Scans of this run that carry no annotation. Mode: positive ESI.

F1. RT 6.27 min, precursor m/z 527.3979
>30%	227.2004
10-30%	228.2039	509.3692
<10%	89.0595	133.0853	510.3724	527.3962

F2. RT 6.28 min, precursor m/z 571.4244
>30%	227.2003
10-30%	228.2037	553.3951	571.4240
<10%	89.0595	133.0856	554.3990

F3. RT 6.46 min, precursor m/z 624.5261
>30%	323.2557
10-30%	324.2596	622.0294

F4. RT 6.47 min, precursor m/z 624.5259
>30%	323.2555
10-30%	324.2592	622.0296

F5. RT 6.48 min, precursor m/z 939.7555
>30%	339.2202	357.2316	639.4872	640.4898
10-30%	321.2090	375.2420
<10%	340.2251	345.2371	358.2342	376.2458	641.4952

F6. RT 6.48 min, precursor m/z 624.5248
>30%	323.2555
10-30%	324.2585	622.0286

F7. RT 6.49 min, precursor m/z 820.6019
>30%	89.0599	721.5084	820.6044
10-30%	133.0847	177.1112	722.5079	723.5116
<10%	85.1031	134.0876	169.1965	185.1349	241.1942	358.3090	381.2764	463.2781	516.2590	523.3101	561.3340	643.3379	644.3616	703.3600	703.4904	764.3929	803.5690	804.5722	817.5433	818.4371	818.4678

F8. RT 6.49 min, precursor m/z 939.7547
>30%	339.2202	357.2310	639.4872	640.4909
10-30%	321.2100	345.2380	358.2339	375.2415	641.4948
<10%	340.2234	376.2472

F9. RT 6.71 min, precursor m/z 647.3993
>30%	647.3965
10-30%	133.0868	210.1184	645.4171
<10%	87.0428	89.0600	133.0991	149.1333	159.1085	161.1310	163.1142	175.1494	177.1112	217.1945	218.1261	227.1976	229.2059	255.2332	345.2774	346.2809	405.3026	441.3253	465.3126	525.3421	526.3474	585.3660	589.4138	645.3678

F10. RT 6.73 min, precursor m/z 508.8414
>30%	255.2313
10-30%	142.0267	256.2346	507.2892
<10%	89.0590	97.1027	133.0838	155.0983	177.1104	211.2038	253.2202	257.2337	387.1802	395.7222	500.3208	500.8266	505.3098	507.3400	508.8346

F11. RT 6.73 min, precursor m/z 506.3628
>30%	255.2305
10-30%	89.0633	133.0851	211.2037	256.2340
<10%	86.0529	95.0849	155.9425	183.1768	197.2274	199.1349	209.1873	221.1471	233.1604	243.1504	247.2531	253.2068	255.1966	271.1953	307.2645	369.3521	387.2493	404.2661	423.3068	447.2684	489.3503	497.8615	500.3299

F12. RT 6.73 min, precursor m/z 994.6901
>30%	133.0858	255.2304	256.2328	994.6942
10-30%	89.0610	991.5226
<10%	124.8347	143.0832	149.1297	161.8528	223.1155	224.1630	284.2518	299.1970	319.1514	353.2525	411.2758	516.3116	525.3466	635.4105	636.3744	668.4678	689.3944	693.3912	695.3833	829.8488	935.4658	936.4470

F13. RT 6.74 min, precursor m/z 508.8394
>30%	255.2318
10-30%	256.2341	507.2937
<10%	89.0595	133.0849	177.1134	210.1174	211.2086	227.2025	498.3559	500.3304

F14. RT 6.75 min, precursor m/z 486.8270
>30%	255.2312
10-30%	89.0608	133.0836	256.2352
<10%	95.0854	109.0995	111.0723	155.0967	177.1157	177.1633	210.1120	211.2056	227.1982	247.1801	271.1934	276.1558	289.2567	309.1881	377.2195	411.3106	413.2906	485.3066

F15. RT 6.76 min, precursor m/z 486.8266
>30%	255.2308
10-30%	89.0590	256.2352
<10%	81.0686	144.0724	166.0873	177.1105	211.2070	221.1342	232.1301	233.2236	478.3222	478.8109	485.3007

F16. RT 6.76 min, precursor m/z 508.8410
>30%	227.1990	255.2330	256.2372
10-30%	89.0623	133.0871	177.1116	228.2068	507.2920
<10%	117.0551	117.0925	146.0904	236.1559	255.1920	310.1985	333.1865	334.7564	387.2540	431.3303	440.7782	447.2686	460.8204	475.7206	491.3458	498.3458	500.3216	500.8242	501.3249	508.8346

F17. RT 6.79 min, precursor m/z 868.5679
>30%	868.5696
<10%	133.0852	255.2309	256.2361	257.2386	639.3591	847.5955	864.6201	865.6166	866.4960	866.5804

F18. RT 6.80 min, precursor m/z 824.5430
>30%	824.5430
<10%	89.0596	133.0837	255.2311	256.2355	257.2390	595.3280	820.5952	821.5922

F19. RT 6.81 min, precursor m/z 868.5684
>30%	868.5685
<10%	89.0602	133.0873	177.1109	199.1307	255.2321	256.2333	257.2391	639.3600	864.6118	865.6177	866.5252	866.6107

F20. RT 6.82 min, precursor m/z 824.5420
>30%	824.5432
<10%	133.0854	255.2312	256.2344	257.2406	595.3320	820.5908	821.5851	822.5257

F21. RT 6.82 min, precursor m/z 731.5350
>30%	255.2315
10-30%	256.2352	731.5354
<10%	89.0592	133.0851	713.5035

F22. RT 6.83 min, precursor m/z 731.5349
>30%	255.2316
10-30%	256.2343	731.5363
<10%	89.0599	133.0858	713.5068

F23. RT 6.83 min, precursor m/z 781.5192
>30%	779.5134
10-30%	781.5209

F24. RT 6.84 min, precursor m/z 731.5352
>30%	255.2319	731.5351
10-30%	256.2350	713.5056
<10%	89.0594	133.0854	714.5051

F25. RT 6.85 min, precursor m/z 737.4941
>30%	735.4870
10-30%	737.4931

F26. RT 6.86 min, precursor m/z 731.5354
>30%	255.2317
10-30%	256.2354	731.5352
<10%	89.0596	133.0855	713.5059

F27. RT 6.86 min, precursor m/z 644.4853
>30%	255.2317	642.4786
10-30%	256.2351	625.4527
<10%	89.0595	133.0857	626.4579	644.4843

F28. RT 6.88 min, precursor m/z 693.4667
>30%	691.4612
10-30%	693.4689

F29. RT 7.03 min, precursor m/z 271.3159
>30%	271.3196
10-30%	173.0942	229.2176

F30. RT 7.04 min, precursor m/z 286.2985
>30%	97.0657	97.1037	162.0553

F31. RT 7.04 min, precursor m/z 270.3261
>30%	86.1023	93.0411	161.1366	189.1148	207.2080	229.2215	231.9068
10-30%	254.0361

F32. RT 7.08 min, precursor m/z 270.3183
>30%	270.3154
10-30%	87.0438
<10%	85.1012	99.1139

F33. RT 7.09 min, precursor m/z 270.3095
>30%	270.3126
10-30%	85.1018
<10%	109.1010	125.0944	155.1465	161.1017	177.1094	191.0838	211.2138	215.1668	223.1724	240.0845

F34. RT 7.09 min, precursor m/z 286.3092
>30%	286.3130
10-30%	284.3329

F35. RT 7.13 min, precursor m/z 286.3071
>30%	286.3085
<10%	98.1020	135.0783	229.0451	258.2831	268.3029

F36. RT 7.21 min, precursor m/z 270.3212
>30%	85.0941	95.0832	118.9401	161.1306	205.1961	247.9375

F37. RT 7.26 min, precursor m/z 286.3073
>30%	286.3105
<10%	83.0863	120.0825	121.1012	139.0028	140.1120	147.1165	228.2311	234.9035

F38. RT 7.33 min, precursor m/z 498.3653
>30%	283.2632
10-30%	284.2668
<10%	85.1002	89.0586	119.0857	166.0913	177.1079	239.2366	283.2091	457.3480	479.3904	492.3313	495.3303	495.5668	496.3379

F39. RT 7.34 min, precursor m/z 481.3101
>30%	283.2630	481.3082
10-30%	89.0589	133.0853	177.1132	284.2646
<10%	95.0863	134.0868	146.0986	221.1357	232.1329	239.2372	478.3017	479.3303

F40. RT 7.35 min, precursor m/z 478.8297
>30%	283.2614
10-30%	89.0589	133.0850	284.2693
<10%	97.1102	102.0638	144.0771	177.1131	188.1070	239.2334	261.1372	285.2687

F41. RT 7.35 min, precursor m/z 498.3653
>30%	283.2614
10-30%	284.2676
<10%	81.0688	85.0917	89.0596	133.0855	177.1125	329.2329	362.2417	373.2149	492.3266	495.3355	496.3246

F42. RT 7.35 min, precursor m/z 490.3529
>30%	283.2638
10-30%	284.2614	488.7991
<10%	89.0630	123.1159	133.0843	177.1133	186.1188	237.2198	239.2364	247.2473	283.2283	284.2307	290.1893	298.2507	300.2281	313.2636	341.2140	373.7206	399.2825	413.2943	487.3213	488.2995

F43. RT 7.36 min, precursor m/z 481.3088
>30%	283.2638	481.3083
10-30%	284.2673
<10%	89.0578	133.0837	177.1118	470.3234	479.3368

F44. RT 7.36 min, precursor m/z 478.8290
>30%	283.2634
10-30%	89.0611
<10%	133.0851	141.1637	177.1115	239.2406	284.2625	435.3551	470.3166

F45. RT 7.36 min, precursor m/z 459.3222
>30%	133.0852	283.2612	457.3449
10-30%	89.0587	284.2687
<10%	79.0563	80.0372	87.0442	94.0729	95.0877	96.0884	111.0815	111.1149	126.1173	163.0239	163.1482	188.1080	205.0822	215.1783	221.1390	239.2357	261.2290	285.2500	307.2625	311.2923	422.3681	456.7887	457.7928

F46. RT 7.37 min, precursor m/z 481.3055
>30%	283.2646	481.3058
10-30%	89.0593	284.2659
<10%	85.1024	109.1016	131.0696	133.0853	166.0923	177.1162	210.1134	239.2390	421.2359	470.8216	478.3007	479.3334

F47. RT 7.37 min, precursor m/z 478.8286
>30%	283.2628
10-30%	284.2666
<10%	83.0859	85.1006	89.0575	95.0861	97.1001	119.0812	133.0885	166.0954	177.1065	199.1235	239.2341	264.2697	308.1210	360.2405	371.2398	458.2246	470.8178

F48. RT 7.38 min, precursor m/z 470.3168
>30%	283.2634
10-30%	239.2337	284.2662	289.2850	453.3119	470.3125
<10%	81.0709	85.1031	89.0615	98.1025	98.9817	154.1656	166.0874	178.1115	179.0019	183.2094	188.1110	205.1593	221.1369	241.2466	267.1320	273.2610	285.2731	307.2157	334.1892	345.2448	438.3405	467.3105

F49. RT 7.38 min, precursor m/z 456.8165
>30%	283.2637
10-30%	89.0620	133.0849	284.2687
<10%	86.1040	95.0903	107.0707	122.1110	123.1176	137.0925	153.1266	163.1080	165.1584	173.0782	177.1138	177.1648	178.0764	188.1035	203.1772	216.1819	221.1415	239.2355	284.1458	295.2406	377.1990	395.2459	425.8076	437.3402

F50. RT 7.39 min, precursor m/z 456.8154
>30%	283.2621
10-30%	133.0852	203.1811
<10%	85.0668	87.0436	89.0619	95.0851	137.0131	163.1565	166.0878	177.1195	187.1467	189.1616	199.9830	206.1694	207.0547	215.1806	231.1754	232.1240	239.2333	265.1811	284.2627	285.2737	287.1404	295.2404	385.2650	409.3481	452.9693

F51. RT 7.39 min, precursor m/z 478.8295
>30%	89.0615	283.2644
10-30%	109.1016	171.1374	284.2672	470.3071
<10%	81.0710	85.1050	98.9725	99.1114	133.0869	139.1393	161.1294	177.1638	199.1654	210.1181	221.1400	222.0773	225.0536	243.1478	281.2462	296.2643	301.0674	329.2377	340.7512	351.1794	464.4250	477.2890

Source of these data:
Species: Homo sapiens
Instrument: maXis impact HD
Study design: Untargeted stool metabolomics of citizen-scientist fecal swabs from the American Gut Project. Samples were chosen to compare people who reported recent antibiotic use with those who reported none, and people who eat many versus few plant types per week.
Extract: 90% ethanol-water
Method: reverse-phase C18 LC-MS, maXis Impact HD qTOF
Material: stool (fecal swab)
Project: American Gut Phase 1 - Metabolomics
Accession: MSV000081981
